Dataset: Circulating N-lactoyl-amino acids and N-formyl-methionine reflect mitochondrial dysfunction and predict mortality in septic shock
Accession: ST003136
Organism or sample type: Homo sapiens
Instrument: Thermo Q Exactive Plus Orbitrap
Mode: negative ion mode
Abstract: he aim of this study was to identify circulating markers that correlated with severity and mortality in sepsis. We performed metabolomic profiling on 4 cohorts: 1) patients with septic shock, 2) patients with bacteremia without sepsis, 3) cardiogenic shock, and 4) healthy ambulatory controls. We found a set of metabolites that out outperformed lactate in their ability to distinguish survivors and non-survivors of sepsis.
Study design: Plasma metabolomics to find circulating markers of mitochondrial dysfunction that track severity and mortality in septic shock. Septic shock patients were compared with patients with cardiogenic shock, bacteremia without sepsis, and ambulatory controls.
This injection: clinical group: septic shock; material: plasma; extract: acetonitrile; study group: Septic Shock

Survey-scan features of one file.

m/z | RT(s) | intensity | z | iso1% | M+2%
231.934 | 131 | 1.4e5 | - | - | -
358.874 | 131 | 1.4e5 | - | - | -
378.728 | 131 | 9.9e4 | - | - | -
278.818 | 131 | 9.7e4 | - | - | -
179.930 | 131 | 9.1e4 | - | - | -
604.281 | 131 | 8.4e4 | - | - | -
561.975 | 131 | 8.0e4 | - | - | -
264.920 | 131 | 7.5e4 | - | - | -
415.054 | 131 | 7.4e4 | - | - | -
371.775 | 131 | 7.3e4 | - | - | -
330.885 | 131 | 6.8e4 | - | - | -
380.726 | 131 | 6.7e4 | - | - | -
376.730 | 131 | 6.3e4 | - | - | -
259.794 | 131 | 6.0e4 | - | - | -
548.991 | 131 | 5.7e4 | - | - | -
833.519 | 131 | 5.7e4 | 1 | 74 | -
602.263 | 131 | 5.2e4 | - | - | -
135.971 | 131 | 4.8e4 | - | - | -
257.078 | 131 | 4.8e4 | - | - | -
411.715 | 131 | 4.4e4 | - | - | -
406.759 | 131 | 4.4e4 | - | - | -
78.927 | 131 | 4.3e4 | - | - | -
693.392 | 131 | 4.2e4 | - | - | -
279.778 | 131 | 4.1e4 | - | - | -
357.101 | 131 | 4.1e4 | - | - | -
479.147 | 131 | 4.0e4 | - | - | -
477.150 | 131 | 3.8e4 | - | - | -
309.807 | 131 | 3.8e4 | - | - | -
142.923 | 131 | 3.6e4 | - | - | -
566.983 | 131 | 3.2e4 | - | - | -
484.075 | 131 | 3.1e4 | - | - | -
408.758 | 131 | 2.9e4 | - | - | -
200.031 | 132 | 6.9e5 | - | - | -
529.181 | 132 | 4.8e5 | 1 | 31 | 102
216.898 | 132 | 3.0e5 | - | - | -
426.055 | 132 | 2.3e5 | - | - | -
419.798 | 132 | 1.4e5 | - | - | -
78.896 | 132 | 1.2e5 | - | - | -
140.986 | 132 | 1.0e5 | - | - | -
226.956 | 132 | 7.4e4 | - | - | -
162.920 | 132 | 6.9e4 | - | - | -
602.286 | 132 | 6.6e4 | - | - | -
564.986 | 132 | 5.6e4 | - | - | -
343.880 | 132 | 5.2e4 | - | - | -
282.735 | 132 | 4.8e4 | - | - | -
281.776 | 132 | 4.7e4 | - | - | -
421.795 | 132 | 4.3e4 | - | - | -
409.717 | 132 | 4.2e4 | - | - | -
558.987 | 132 | 4.2e4 | - | - | -
176.905 | 132 | 3.8e4 | - | - | -
589.999 | 132 | 2.9e4 | - | - | -
211.072 | 133 | 8.4e5 | - | - | -
303.681 | 133 | 5.9e5 | - | - | -
301.683 | 133 | 4.9e5 | - | - | -
230.977 | 133 | 3.4e5 | - | - | -
232.975 | 133 | 3.1e5 | - | - | -
606.012 | 133 | 2.8e5 | 1 | 30 | 49
582.378 | 133 | 2.4e5 | 1 | 38 | -
604.015 | 133 | 1.7e5 | 1 | 28 | -
299.685 | 133 | 1.5e5 | - | - | -
356.876 | 133 | 1.4e5 | - | - | -
194.997 | 133 | 1.3e5 | - | - | -
678.157 | 133 | 7.1e4 | - | - | -
564.001 | 133 | 6.8e4 | - | - | -
345.878 | 133 | 5.0e4 | - | - | -
600.269 | 133 | 4.8e4 | - | - | -
598.251 | 133 | 4.8e4 | - | - | -
113.012 | 133 | 4.7e4 | - | - | -
343.995 | 133 | 4.7e4 | - | - | -
167.021 | 133 | 4.5e4 | - | - | -
354.878 | 133 | 4.4e4 | - | - | -
676.160 | 133 | 4.0e4 | - | - | -
600.247 | 133 | 3.7e4 | - | - | -
294.956 | 133 | 3.6e4 | - | - | -
117.019 | 135 | 6.4e5 | - | - | -
161.009 | 135 | 3.6e5 | - | - | -
449.255 | 135 | 3.6e5 | 1 | 28 | -
305.679 | 135 | 3.1e5 | - | - | -
270.928 | 135 | 2.6e5 | - | - | -
268.930 | 135 | 2.6e5 | - | - | -
580.362 | 135 | 2.1e5 | - | - | -
524.088 | 135 | 1.7e5 | 1 | 35 | 76
286.731 | 135 | 1.3e5 | - | - | -
284.733 | 135 | 1.2e5 | - | - | -
377.603 | 135 | 7.9e4 | - | - | -
113.061 | 135 | 7.6e4 | - | - | -
388.981 | 135 | 6.3e4 | - | - | -
390.979 | 135 | 5.8e4 | - | - | -
323.007 | 135 | 5.5e4 | - | - | -
360.871 | 135 | 5.2e4 | - | - | -
565.362 | 135 | 5.2e4 | - | - | -
482.077 | 135 | 4.7e4 | - | - | -
442.054 | 135 | 4.5e4 | - | - | -
680.155 | 135 | 4.5e4 | - | - | -
562.003 | 135 | 4.5e4 | - | - | -
288.729 | 135 | 4.4e4 | - | - | -
546.993 | 135 | 4.3e4 | - | - | -
82.017 | 135 | 4.0e4 | - | - | -
302.705 | 135 | 3.7e4 | - | - | -
388.639 | 135 | 3.3e4 | - | - | -
